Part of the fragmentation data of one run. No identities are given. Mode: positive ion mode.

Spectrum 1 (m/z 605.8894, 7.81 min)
311.2941,100
605.8879,82
312.2971,30
133.0861,4
313.2998,3

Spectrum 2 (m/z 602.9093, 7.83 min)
311.2939,100
312.2976,22
133.0858,5
313.2993,4

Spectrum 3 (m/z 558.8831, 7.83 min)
311.2944,100
312.2972,18

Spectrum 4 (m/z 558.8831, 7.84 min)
311.2941,100
312.2971,17
133.0859,3

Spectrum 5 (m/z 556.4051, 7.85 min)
311.2939,100
312.2974,17
133.0857,4

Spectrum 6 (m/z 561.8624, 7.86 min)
311.2938,100
561.8609,68
312.2968,33
313.3000,5
133.0863,4

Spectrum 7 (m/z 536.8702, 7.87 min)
311.2943,100
312.2972,20

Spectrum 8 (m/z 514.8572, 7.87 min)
311.2942,100
312.2975,16

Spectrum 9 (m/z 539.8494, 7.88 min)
311.2939,100
539.8469,44
312.2961,29
537.3740,9
377.2108,6
525.2850,5
333.1853,4
313.3010,4
89.0612,3

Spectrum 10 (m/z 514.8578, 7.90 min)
311.2943,100
312.2989,23
133.0864,5
313.3013,4
177.1142,4
377.2148,4
109.1024,3
95.0866,3

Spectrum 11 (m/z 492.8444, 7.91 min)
311.2939,100
312.2986,23
313.3000,4
95.0875,3

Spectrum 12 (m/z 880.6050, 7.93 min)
880.6054,100
312.2979,6
311.2942,5
313.3008,3

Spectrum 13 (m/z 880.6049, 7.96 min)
880.6030,100
311.2946,10
312.2964,7
313.3016,4
283.2632,4
133.0859,2

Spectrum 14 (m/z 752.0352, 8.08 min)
283.2628,100
284.2666,23
311.2936,10
133.0855,5
285.2701,4
312.2968,4
377.2143,3

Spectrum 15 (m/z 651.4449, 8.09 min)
283.2628,100
651.4433,55
311.2948,32
649.4333,25
211.0943,18
284.2660,15
395.2038,15
333.1870,15
377.2185,11
133.0887,10
312.2971,9
491.3377,9
396.2159,8
177.1113,7
161.1322,7
197.0761,7
147.1218,6
395.2515,6

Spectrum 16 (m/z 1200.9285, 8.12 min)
311.2937,100
283.2631,94
312.2963,27
1200.9272,23
284.2659,19
133.0851,5
355.3181,4
309.2784,4
415.3418,3

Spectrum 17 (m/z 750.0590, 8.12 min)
283.2630,100
284.2661,24
311.2932,11
133.0865,3
177.1129,3

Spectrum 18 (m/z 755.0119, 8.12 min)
283.2627,100
755.0130,24
311.2931,19
284.2664,14
377.2155,6
312.2971,5
133.0861,4
449.3219,3

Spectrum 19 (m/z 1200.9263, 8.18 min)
283.2632,100
311.2942,91
312.2980,23
1200.9235,22
284.2662,20
309.2764,4
327.2898,3

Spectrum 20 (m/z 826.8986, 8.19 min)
283.2624,100
311.2935,47
284.2656,22
133.0867,13
177.1119,8
312.2964,8
239.2374,7
117.0902,6
377.2162,6
165.1111,6
823.5326,6
413.2493,6
333.1831,5
227.1381,5
239.1528,5
309.2772,5
485.3082,4
109.1021,4

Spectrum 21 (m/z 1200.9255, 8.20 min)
283.2629,100
311.2938,82
312.2965,22
284.2663,17
1200.9279,16

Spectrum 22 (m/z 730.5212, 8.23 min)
283.2622,100
284.2651,25
311.2928,7
339.3264,6
377.2129,5
285.2694,4

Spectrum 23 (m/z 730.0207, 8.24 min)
283.2628,100
284.2656,18
339.3232,5
311.2920,5

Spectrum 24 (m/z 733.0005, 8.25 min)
283.2630,100
732.9993,28
284.2664,23
311.2940,10
377.2156,5
285.2689,4
333.1873,4
731.4887,3

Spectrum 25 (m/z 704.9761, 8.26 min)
283.2624,100
339.3253,85
284.2678,24
340.3263,23
311.2939,23
312.2957,14
133.0869,14
89.0619,10
177.1127,9
377.2119,8
241.1441,7
285.2684,7
421.2387,6
227.1265,6
225.1164,6
499.3260,5
411.2334,5
166.0921,5

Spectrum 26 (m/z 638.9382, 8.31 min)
339.3257,100
340.3290,27
133.0858,8
311.2932,6
377.2104,5
341.3312,5
636.4528,5
283.2612,4
177.1120,4

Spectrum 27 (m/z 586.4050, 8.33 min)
339.3281,100
583.4063,54
582.9075,53
275.1666,40
583.9009,33
293.1737,32
283.2644,32
183.1039,28
333.1657,25
133.0881,24
485.3066,21
137.1016,21
149.0950,20
340.3292,18
225.1166,16
569.3335,16
95.0903,15
314.2397,15

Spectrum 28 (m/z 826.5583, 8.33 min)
311.2948,100
283.2648,85
312.2968,17
377.2145,13
89.0597,11
166.0937,10
421.2365,9
133.0880,8
227.1276,8
313.2986,7
485.2881,7
284.2666,7
823.5143,7
823.5655,6
333.1888,6
117.0880,6
329.2089,6
443.2682,5

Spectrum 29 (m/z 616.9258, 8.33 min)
339.3257,100
340.3301,32
614.9397,32
614.4377,29
133.0860,7
283.2604,6
89.0626,6
377.2107,5
177.1132,5
421.2425,5
109.1033,4
261.1442,3
312.3047,3

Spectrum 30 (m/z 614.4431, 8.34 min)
339.3260,100
283.2626,51
614.4378,49
311.2936,35
340.3296,20
284.2657,16
312.2964,14
377.2191,7
177.1133,7
513.3355,6
95.0850,6
109.1030,5
543.3549,5
239.2331,5
569.3130,4
313.2919,4
89.0585,4
165.1605,4

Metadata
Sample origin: Homo sapiens
Mass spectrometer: maXis
Study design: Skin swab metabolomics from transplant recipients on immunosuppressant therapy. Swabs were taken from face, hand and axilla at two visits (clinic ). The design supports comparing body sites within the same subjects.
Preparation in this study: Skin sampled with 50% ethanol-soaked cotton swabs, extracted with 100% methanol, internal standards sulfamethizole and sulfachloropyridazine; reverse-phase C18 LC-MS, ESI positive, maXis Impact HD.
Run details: method: reverse phase C18, ESI positive, maXis Impact HD; treatment: immunosuppressant therapy after organ transplant; extract: methanol 100%; clinical group: transplant recipients, chronic illness
Title: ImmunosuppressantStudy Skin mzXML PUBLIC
